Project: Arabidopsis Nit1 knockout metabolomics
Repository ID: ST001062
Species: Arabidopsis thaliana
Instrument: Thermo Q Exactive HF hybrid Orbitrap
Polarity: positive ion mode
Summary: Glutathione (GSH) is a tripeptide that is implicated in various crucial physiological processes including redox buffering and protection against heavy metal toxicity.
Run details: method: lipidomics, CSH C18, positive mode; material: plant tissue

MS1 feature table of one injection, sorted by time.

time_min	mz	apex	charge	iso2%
4.09	206.0896	7.0e5	-	-
4.09	200.0740	6.9e5	-	-
4.09	622.4450	6.9e5	-	-
4.09	752.5319	8.8e5	1	-
4.09	816.5761	7.5e5	1	-
4.10	768.5636	4.1e6	1	16
4.10	561.4522	3.5e6	1	-
4.10	695.4656	3.1e6	1	14
4.10	597.4883	2.2e6	1	-
4.10	722.5343	1.8e6	1	9
4.10	832.5706	8.4e5	1	-
4.10	726.5074	8.0e5	1	-
4.10	798.5651	7.9e5	1	-
4.10	311.2585	6.9e5	-	-
4.10	427.3940	6.4e5	1	-
4.10	543.4417	6.0e5	-	-
4.10	774.5061	5.9e5	1	-
4.10	761.4611	5.2e5	1	-
4.10	478.3898	5.0e5	-	-
4.11	806.5332	3.0e6	1	-
4.11	717.4479	2.8e6	1	10
4.11	800.5799	9.1e5	1	-
4.11	561.4881	6.6e5	1	-
4.11	551.4256	6.4e5	1	-
4.11	739.4307	5.7e5	1	-
4.11	350.2546	5.6e5	-	-
4.11	838.5457	5.6e5	1	-
4.11	187.0578	5.2e5	-	-
4.11	214.1061	5.0e5	-	-
4.12	403.7706	2.8e6	2	-
4.12	163.1330	1.6e6	1	-
4.12	324.2173	2.6e6	1	-
4.12	214.1020	1.3e6	-	-
4.12	214.0742	5.5e5	-	-
4.13	795.5035	1.1e6	1	-
4.13	436.3426	7.4e5	-	-
4.14	194.1542	1.8e6	-	-
4.14	750.5052	9.7e5	1	-
4.15	205.0862	5.0e6	-	-
4.15	724.4918	1.2e6	1	-
4.15	802.5952	6.1e5	1	-
4.15	904.5999	4.7e6	1	12
4.15	776.2328	3.1e6	1	64
4.15	909.5551	2.7e6	1	-
4.15	776.5204	2.5e6	1	-
4.15	806.5597	2.2e6	1	-
4.15	188.6313	2.1e6	-	-
4.15	812.5801	1.5e6	1	-
4.15	188.6367	1.4e6	-	-
4.15	521.4573	1.2e6	1	-
4.15	893.5898	1.2e6	1	-
4.15	968.6318	1.0e6	1	-
4.15	958.6464	8.5e5	1	-
4.15	300.1449	7.6e5	-	-
4.15	182.1275	6.1e5	-	-
4.15	716.5251	5.5e5	-	-
4.15	281.1654	5.3e5	-	-
4.15	572.4760	5.1e5	-	-
4.15	563.4673	5.0e5	-	-
4.15	242.1209	5.0e5	-	-
4.16	767.4849	3.9e6	1	-
4.16	589.4832	2.3e6	-	-
4.16	188.8820	9.6e5	-	-
4.16	698.4755	8.3e5	1	-
4.16	188.8875	6.4e5	-	-
4.16	439.3940	5.0e5	-	-
4.17	190.6288	5.0e5	-	-
4.18	670.4693	2.5e6	1	-
4.18	686.4755	1.9e6	1	-
4.18	551.4249	5.8e5	-	-
4.19	810.5390	1.7e6	-	-
4.19	366.2642	8.9e5	-	-
4.19	447.3473	6.1e5	-	-
4.19	435.3605	5.7e5	-	-
4.19	159.0113	5.4e5	-	-
4.20	788.5446	1.4e6	1	-
4.20	787.4771	1.3e6	-	-
4.20	767.6555	1.0e6	-	-
4.20	836.6271	9.6e5	1	-
4.20	604.4926	7.6e5	-	-
4.20	235.2058	7.5e5	-	-
4.20	934.5684	5.5e5	-	-
4.20	600.5060	4.9e5	-	-
4.21	749.5198	4.3e6	1	-
4.21	793.5596	4.1e6	-	-
4.21	191.8840	4.0e6	-	-
4.21	191.8896	2.6e6	-	-
4.21	731.5116	1.2e6	-	-
4.21	146.8640	1.1e6	-	-
4.21	337.2741	4.1e6	1	-
4.21	307.2270	3.4e6	-	-
4.21	808.5594	1.6e6	1	-
4.21	233.1903	7.2e5	-	-
4.22	547.4723	3.0e6	-	-
4.22	736.5140	2.8e6	1	-
4.23	304.2083	1.5e6	-	-
4.24	184.0735	5.2e6	-	-
4.24	781.6662	4.6e6	-	-
4.24	780.1576	4.1e6	-	-
4.24	124.9999	1.8e6	-	-
4.25	765.5310	7.7e5	-	-
4.25	215.0879	6.6e5	-	-
4.27	961.5890	4.4e6	1	-
4.27	239.1535	1.9e6	-	-
4.27	239.1609	1.3e6	-	-
4.28	429.3729	5.0e6	1	-
4.28	739.5109	2.3e6	-	-
4.28	925.5317	1.8e6	-	-
4.28	451.3576	3.5e6	-	-
4.29	153.3678	3.0e6	-	-
4.29	757.5260	2.6e6	-	-
4.29	792.1597	2.2e6	-	-
4.29	338.2776	1.4e6	-	-
4.29	353.2692	1.2e6	-	-
4.29	153.6189	1.2e6	-	-
4.29	153.6223	7.3e5	-	-
4.30	333.2427	2.9e6	-	-
4.30	153.3718	2.0e6	-	-
4.30	261.2217	1.4e6	-	-
4.30	758.5289	2.3e6	-	-
4.30	862.6407	2.0e6	-	-
4.30	818.5819	1.0e6	-	-
4.30	517.3900	6.1e5	-	-
4.31	497.3110	1.4e6	-	-
4.31	214.0949	1.2e6	-	-
4.32	215.0879	7.2e5	-	-
4.32	819.5722	3.1e6	-	-
4.32	143.3693	3.1e6	-	-
4.32	190.6287	2.9e6	-	-
4.32	630.5094	2.2e6	-	-
4.32	143.3729	2.1e6	-	-
4.32	190.6342	2.0e6	-	-
4.32	417.3156	2.0e6	-	-
4.32	160.0758	1.6e6	-	-
4.32	846.5886	1.5e6	-	-
4.32	190.8796	1.4e6	-	-
4.32	465.2619	1.2e6	-	-
4.32	143.6203	1.1e6	-	-
4.33	425.8019	4.0e6	2	-
4.33	767.4849	3.1e6	1	-
4.33	190.8847	8.3e5	-	-
4.33	186.3725	6.0e5	-	-
4.34	790.5616	4.4e6	1	-
4.34	918.6134	1.4e6	1	-
4.34	789.5409	8.8e5	-	-
4.34	710.4773	6.4e5	-	-
4.35	837.5408	3.9e6	1	-
4.35	556.4579	2.0e6	1	-
4.35	143.8732	6.6e5	-	-
4.35	213.1364	5.9e5	-	-
4.35	143.8766	5.6e5	-	-
4.35	416.3892	7.4e5	-	-
4.36	141.0006	3.9e6	-	-
4.36	131.1625	9.9e5	-	-
4.36	447.3476	9.8e5	-	-
4.36	159.0305	7.7e5	-	-
4.36	858.5188	6.0e5	-	-
4.36	569.4363	5.3e5	-	-
4.37	216.0951	9.4e5	-	-
4.37	184.6235	2.4e6	-	-
4.38	641.5148	3.4e6	1	17
4.38	752.5228	3.0e6	1	-
4.38	184.6288	1.6e6	-	-
4.38	774.5649	1.4e6	1	-
4.38	597.4877	1.4e6	1	-
4.38	184.8743	1.1e6	-	-
4.38	184.8796	7.5e5	-	-
4.38	862.5724	6.2e5	1	-
4.38	820.5567	5.3e5	-	-
4.39	716.5683	4.6e6	1	15
4.39	816.5169	3.6e6	1	18
4.39	341.3054	2.5e6	1	-
4.39	760.4879	1.9e6	1	-
4.39	944.6319	1.3e6	1	24
4.39	549.4884	1.1e6	1	-
4.39	427.3787	6.7e5	-	-
4.39	926.5359	6.6e5	1	-
4.39	462.1473	4.9e5	-	-
4.39	759.5027	9.8e5	-	-
4.40	214.0994	9.3e5	-	-
4.40	702.5518	5.8e5	1	-
4.41	411.7861	1.8e6	2	-
4.41	822.5653	5.0e6	1	17
4.41	785.5182	2.3e6	1	15
4.41	935.5721	1.7e6	1	26
4.41	930.6164	1.4e6	1	18
4.41	878.5764	1.1e6	1	19
4.41	949.5870	1.1e6	1	21
4.41	702.5078	9.9e5	1	25
4.41	771.5019	8.9e5	1	-
4.41	436.3426	7.1e5	-	-
4.41	601.4847	6.0e5	-	-
4.41	187.0578	5.4e5	-	-
4.41	247.1669	4.8e5	-	-
4.41	478.3900	4.8e5	-	-
4.42	905.5798	1.8e6	1	-
4.42	671.4659	1.7e6	1	15
4.42	911.5719	1.6e6	1	24
4.42	906.6231	1.3e6	1	-
4.42	601.5194	1.2e6	1	-
